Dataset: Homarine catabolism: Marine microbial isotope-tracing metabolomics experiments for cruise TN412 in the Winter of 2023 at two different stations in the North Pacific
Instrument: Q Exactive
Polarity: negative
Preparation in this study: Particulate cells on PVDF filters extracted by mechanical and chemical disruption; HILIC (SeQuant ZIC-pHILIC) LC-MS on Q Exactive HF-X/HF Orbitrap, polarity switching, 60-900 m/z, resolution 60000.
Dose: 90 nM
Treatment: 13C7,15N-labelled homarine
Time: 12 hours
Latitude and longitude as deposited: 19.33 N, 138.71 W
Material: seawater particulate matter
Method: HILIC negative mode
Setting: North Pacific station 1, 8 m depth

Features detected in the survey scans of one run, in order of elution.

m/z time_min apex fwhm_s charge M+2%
162.030 22.96 1.1e5 12 - -
160.062 22.96 1.1e5 13 - -
199.062 22.96 1.0e5 12 - -
117.045 22.96 1.0e5 12 - -
200.094 22.96 1.0e5 10 - -
108.044 22.96 9.6e4 8 - -
165.041 22.96 9.5e4 12 - -
168.041 22.96 9.4e4 11 - -
115.029 22.96 9.2e4 12 - -
129.030 22.96 9.2e4 24 - -
115.014 22.96 8.6e4 13 - -
137.054 22.96 7.7e4 15 - -
246.100 22.96 7.3e4 6 - -
103.029 22.96 7.1e4 11 - -
148.062 22.96 7.0e4 9 - -
124.014 22.96 7.0e4 15 - -
180.041 22.96 6.0e4 11 - -
112.003 22.96 5.7e4 23 - -
99.055 22.96 5.5e4 14 - -
145.040 22.96 5.5e4 8 - -
123.067 22.96 5.5e4 7 - -
215.094 22.96 4.9e4 11 - -
142.061 22.96 4.9e4 8 - -
174.041 22.96 4.6e4 10 - -
187.958 22.96 4.6e4 12 - -
118.040 22.98 5.6e5 13 - -
121.040 22.98 5.3e5 12 1 13
149.046 22.98 3.8e5 12 - -
133.040 22.98 3.2e5 12 - -
89.013 22.98 2.7e5 6 - -
164.046 22.98 2.7e5 12 - -
191.057 22.98 1.5e5 12 - -
165.077 22.98 1.2e5 12 - -
135.067 22.98 1.1e5 14 - -
176.057 22.98 1.1e5 11 - -
220.084 22.98 8.2e4 9 - -
174.078 22.98 8.2e4 15 - -
219.088 22.98 7.4e4 6 - -
155.035 22.98 6.8e4 12 - -
84.044 22.98 6.4e4 14 - -
255.100 22.98 5.4e4 8 - -
174.030 22.98 5.3e4 7 - -
146.024 22.98 5.3e4 6 - -
207.948 22.98 5.2e4 6 - -
244.084 22.98 5.0e4 19 - -
80.024 22.98 4.8e4 13 - -
209.068 22.98 4.7e4 9 - -
61.001 22.99 3.7e5 10 - -
99.019 22.99 3.6e5 13 - -
149.035 22.99 1.3e5 11 - -
203.093 22.99 1.0e5 10 - -
132.019 22.99 9.7e4 12 - -
155.045 22.99 8.7e4 14 - -
232.084 22.99 7.9e4 21 - -
162.078 22.99 7.2e4 12 - -
141.066 22.99 6.8e4 10 - -
168.077 22.99 6.8e4 10 - -
126.019 22.99 6.8e4 23 - -
136.014 22.99 5.9e4 19 - -
139.062 22.99 5.7e4 20 - -
178.073 22.99 4.7e4 9 - -
96.032 23.01 4.9e4 12 - -
61.017 23.02 2.8e5 13 - -
61.018 23.04 1.1e5 8 - -
311.897 23.04 8.2e4 39 - -
115.075 23.07 1.7e5 54 - -
78.918 23.08 4.7e4 18 - -
254.924 23.10 5.3e4 35 - -
61.004 23.10 5.1e4 8 - -
149.054 23.11 7.7e4 6 - -
248.966 23.11 6.3e4 26 - -
61.001 23.13 2.9e5 10 - -
73.016 23.13 2.3e5 4 - -
117.020 23.13 1.0e5 5 - -
147.056 23.13 6.9e4 8 - -
167.057 23.13 6.5e4 6 - -
192.077 23.13 5.9e4 6 - -
128.034 23.13 5.6e4 21 - -
144.019 23.13 4.6e4 8 - -
220.938 23.16 5.7e4 37 - -
138.030 23.18 1.9e5 6 - -
191.975 23.18 1.6e5 431 - -
85.003 23.18 1.0e5 22 - -
75.993 23.19 4.7e5 180 - -
310.898 23.19 7.7e4 12 - -
242.933 23.19 4.7e4 14 - -
312.897 23.21 4.8e4 23 - -
61.996 23.22 3.5e5 7 - -
61.001 23.25 2.8e5 8 - -
76.990 23.30 5.4e5 478 - -
94.992 23.32 4.2e5 139 - -
134.981 23.33 2.8e5 460 - -
133.984 23.36 2.6e5 110 - -
263.912 23.36 4.6e4 22 - -
148.961 23.46 1.7e5 261 - -
254.425 23.49 4.8e4 25 - -
190.073 23.50 7.5e4 8 - -
117.019 23.50 7.1e4 5 - -
61.027 23.50 6.6e4 5 - -
157.011 23.50 4.9e4 31 - -
95.024 23.52 4.8e5 7 - -
105.045 23.52 3.7e5 20 - -
81.045 23.52 3.6e5 22 - -
124.051 23.52 2.7e5 12 - -
93.008 23.52 2.3e5 8 - -
150.030 23.52 1.9e5 6 - -
114.019 23.52 1.9e5 4 - -
107.043 23.52 1.6e5 31 - -
120.019 23.52 1.5e5 20 - -
161.083 23.52 4.9e4 8 - -
117.928 23.52 4.8e4 23 - -
185.083 23.52 4.6e4 18 - -
76.990 23.55 4.9e5 5 - -
116.927 23.58 3.9e5 79 - -
99.019 23.58 2.8e5 8 - -
94.992 23.60 5.2e5 17 - -
107.024 23.61 5.6e5 19 - -
95.024 23.61 5.5e5 5 - -
86.024 23.61 5.2e5 19 - -
61.987 23.63 4.6e5 12 - -
75.008 23.63 3.3e5 14 - -
135.067 23.63 4.9e4 8 - -
221.943 23.66 5.0e4 14 - -
96.969 23.68 1.0e5 74 - -
61.027 23.68 7.5e4 20 - -
124.051 23.71 3.1e5 4 - -
109.003 23.71 6.0e4 19 - -
80.964 23.72 4.9e5 73 - -
94.979 23.72 3.9e5 20 - -
152.983 23.72 6.5e4 39 - -
61.036 23.74 6.8e4 29 - -
156.908 23.74 5.6e4 8 - -
174.974 23.74 5.4e4 36 - -
207.088 23.74 4.8e4 11 - -
76.990 23.77 5.0e5 29 - -
95.024 23.79 5.5e5 8 - -
99.019 23.80 4.0e5 13 - -
117.020 23.80 6.3e4 9 - -
121.040 23.83 4.8e5 27 - -
111.019 23.83 3.6e5 20 - -
221.068 23.83 5.8e4 21 - -
61.987 23.85 5.7e5 15 - -
140.965 23.85 5.6e5 9 - -
172.976 23.85 1.9e5 34 - -
74.024 23.86 4.3e5 25 - -
61.017 23.86 1.3e5 13 - -
61.027 23.88 7.2e4 15 - -
111.055 23.89 2.2e5 29 - -
133.984 23.89 1.8e5 12 - -
119.035 23.89 4.8e4 6 - -
97.040 23.91 4.3e5 23 - -
96.008 23.91 4.1e5 26 - -
125.071 23.91 5.8e4 13 - -
198.956 23.92 7.5e4 22 - -
94.992 23.94 5.4e5 25 - -
61.998 23.94 1.0e5 43 - -
61.987 23.95 5.2e5 5 - -
322.919 23.95 7.1e4 16 - -
102.988 23.95 5.8e4 46 - -
257.921 23.97 5.5e4 17 - -
249.921 23.97 4.8e4 9 - -
173.977 23.97 4.6e4 29 - -
248.922 23.99 8.7e4 12 - -
108.044 23.99 4.7e4 42 - -
238.949 24.00 1.2e5 19 - -
176.057 24.00 8.2e4 20 - -
164.082 24.00 5.7e4 31 - -
117.045 24.00 5.1e4 33 - -
118.040 24.02 3.1e5 42 - -
141.066 24.02 6.4e4 11 - -
112.027 24.02 4.7e4 6 - -
61.987 24.03 4.8e5 7 - -
119.024 24.03 4.1e5 28 - -
131.035 24.03 2.4e5 56 - -
120.019 24.03 1.9e5 17 - -
135.055 24.03 1.5e5 21 - -
157.051 24.03 1.5e5 52 - -
149.054 24.03 7.6e4 37 - -
220.084 24.03 5.5e4 15 - -
396.872 24.03 5.0e4 8 - -
144.019 24.03 4.7e4 6 - -
124.002 24.03 4.7e4 5 - -
108.019 24.05 5.3e5 31 - -
137.035 24.05 4.6e5 23 - -
137.054 24.05 8.5e4 29 - -
163.051 24.05 7.3e4 20 - -
120.971 24.05 7.0e4 56 - -
188.057 24.05 6.7e4 36 - -
172.051 24.05 6.5e4 8 - -
135.067 24.05 6.4e4 21 - -
192.041 24.05 6.1e4 19 - -
207.088 24.05 6.1e4 23 - -
219.088 24.05 5.9e4 28 - -
304.921 24.05 5.7e4 18 - -
206.057 24.05 5.4e4 21 - -
96.032 24.05 5.0e4 12 - -
199.062 24.05 4.7e4 14 - -
105.045 24.06 4.6e5 19 - -
93.008 24.06 4.1e5 24 - -
61.001 24.06 2.8e5 19 - -
